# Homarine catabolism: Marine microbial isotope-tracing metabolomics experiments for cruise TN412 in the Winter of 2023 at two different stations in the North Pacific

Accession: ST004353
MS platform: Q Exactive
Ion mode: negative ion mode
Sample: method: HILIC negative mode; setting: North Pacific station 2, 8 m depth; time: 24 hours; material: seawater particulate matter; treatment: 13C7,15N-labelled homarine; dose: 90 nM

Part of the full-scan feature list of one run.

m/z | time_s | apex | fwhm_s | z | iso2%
61.036 | 278 | 7.0e4 | 16 | - | -
96.969 | 278 | 5.4e4 | 42 | - | -
93.045 | 278 | 4.7e4 | 6 | - | -
227.202 | 278 | 3.5e4 | 13 | - | -
72.008 | 279 | 4.0e4 | 21 | - | -
123.019 | 279 | 3.9e4 | 5 | - | -
146.046 | 279 | 3.6e4 | 6 | - | -
137.071 | 279 | 3.4e4 | 6 | - | -
200.057 | 279 | 3.3e4 | 6 | - | -
87.008 | 281 | 1.6e5 | 28 | - | -
129.055 | 281 | 3.5e4 | 11 | - | -
95.979 | 282 | 1.6e5 | 50 | - | -
155.001 | 283 | 1.2e5 | 17 | - | -
89.023 | 283 | 5.8e4 | 160 | - | -
148.112 | 283 | 4.9e4 | 26 | - | -
171.138 | 283 | 4.4e4 | 40 | - | -
112.984 | 283 | 3.6e4 | 8 | - | -
78.918 | 283 | 3.5e4 | 11 | - | -
61.017 | 284 | 3.3e5 | 7 | - | -
154.086 | 284 | 7.8e4 | 40 | - | -
199.170 | 284 | 5.3e4 | 91 | - | -
337.906 | 284 | 3.6e4 | 10 | - | -
95.975 | 284 | 3.5e4 | 8 | - | -
61.017 | 284 | 2.4e5 | 9 | - | -
103.039 | 284 | 1.2e5 | 38 | - | -
211.912 | 284 | 6.5e4 | 14 | - | -
196.062 | 284 | 5.8e4 | 28 | - | -
824.725 | 284 | 4.5e4 | 15 | - | -
146.024 | 284 | 3.6e4 | 8 | - | -
61.004 | 286 | 6.4e4 | 6 | - | -
214.082 | 289 | 1.2e5 | 12 | - | -
125.071 | 289 | 4.2e4 | 8 | - | -
155.035 | 289 | 4.2e4 | 8 | - | -
172.957 | 290 | 5.3e4 | 17 | - | -
149.082 | 290 | 4.1e4 | 7 | - | -
164.057 | 290 | 3.3e4 | 11 | - | -
61.002 | 292 | 1.8e5 | 3 | - | -
114.019 | 292 | 1.1e5 | 40 | - | -
151.050 | 292 | 5.0e4 | 20 | - | -
179.057 | 292 | 4.4e4 | 7 | - | -
249.098 | 292 | 3.8e4 | 12 | - | -
172.070 | 292 | 3.7e4 | 13 | - | -
141.001 | 293 | 9.8e4 | 50 | - | -
68.024 | 293 | 4.9e4 | 10 | - | -
154.061 | 293 | 3.7e4 | 4 | - | -
117.928 | 293 | 3.5e4 | 8 | - | -
61.027 | 294 | 6.9e4 | 12 | - | -
224.094 | 294 | 4.0e4 | 8 | - | -
176.057 | 294 | 3.9e4 | 6 | - | -
159.030 | 295 | 3.7e4 | 9 | - | -
311.169 | 297 | 4.1e4 | 24 | - | -
115.039 | 298 | 1.2e5 | 24 | - | -
76.987 | 299 | 2.1e5 | 5 | - | -
61.001 | 299 | 2.0e5 | 7 | - | -
104.024 | 299 | 1.1e5 | 5 | - | -
93.045 | 299 | 7.1e4 | 7 | - | -
137.046 | 299 | 6.3e4 | 55 | - | -
149.082 | 299 | 5.2e4 | 15 | - | -
211.912 | 299 | 4.4e4 | 26 | - | -
200.057 | 299 | 4.3e4 | 6 | - | -
164.065 | 299 | 3.8e4 | 7 | - | -
69.008 | 300 | 1.8e5 | 6 | - | -
95.060 | 300 | 8.4e4 | 6 | - | -
76.003 | 300 | 8.3e4 | 16 | - | -
471.944 | 300 | 6.5e4 | 15 | - | -
61.004 | 300 | 6.1e4 | 20 | - | -
238.128 | 300 | 5.6e4 | 40 | - | -
83.043 | 300 | 4.8e4 | 6 | - | -
119.035 | 300 | 4.3e4 | 14 | - | -
131.043 | 300 | 4.0e4 | 11 | - | -
193.073 | 300 | 3.6e4 | 13 | - | -
180.077 | 300 | 3.6e4 | 8 | - | -
151.039 | 301 | 4.2e4 | 14 | - | -
112.050 | 301 | 3.8e4 | 8 | - | -
123.019 | 302 | 5.8e4 | 51 | - | -
546.825 | 303 | 5.1e4 | 11 | - | -
179.057 | 303 | 4.3e4 | 11 | - | -
176.057 | 304 | 5.5e4 | 10 | - | -
187.073 | 304 | 4.4e4 | 18 | - | -
325.185 | 304 | 3.3e4 | 8 | - | -
114.935 | 305 | 5.4e4 | 29 | - | -
135.043 | 306 | 1.9e5 | 30 | - | -
288.072 | 306 | 6.7e4 | 29 | - | -
73.016 | 306 | 6.5e4 | 11 | - | -
96.984 | 306 | 5.1e4 | 17 | - | -
124.000 | 306 | 5.1e4 | 11 | - | -
61.027 | 307 | 7.1e4 | 18 | - | -
230.105 | 307 | 5.3e4 | 17 | - | -
135.050 | 307 | 1.4e5 | 26 | - | -
266.090 | 307 | 1.0e5 | 25 | - | -
172.957 | 307 | 3.7e4 | 15 | - | -
187.098 | 308 | 4.1e4 | 9 | - | -
136.047 | 309 | 3.7e4 | 13 | - | -
117.928 | 311 | 4.2e4 | 22 | - | -
194.906 | 311 | 4.1e4 | 8 | - | -
300.980 | 312 | 5.5e4 | 14 | - | -
110.024 | 312 | 4.6e4 | 12 | - | -
471.943 | 313 | 7.6e4 | 18 | - | -
61.036 | 313 | 6.9e4 | 17 | - | -
100.003 | 315 | 5.8e4 | 35 | - | -
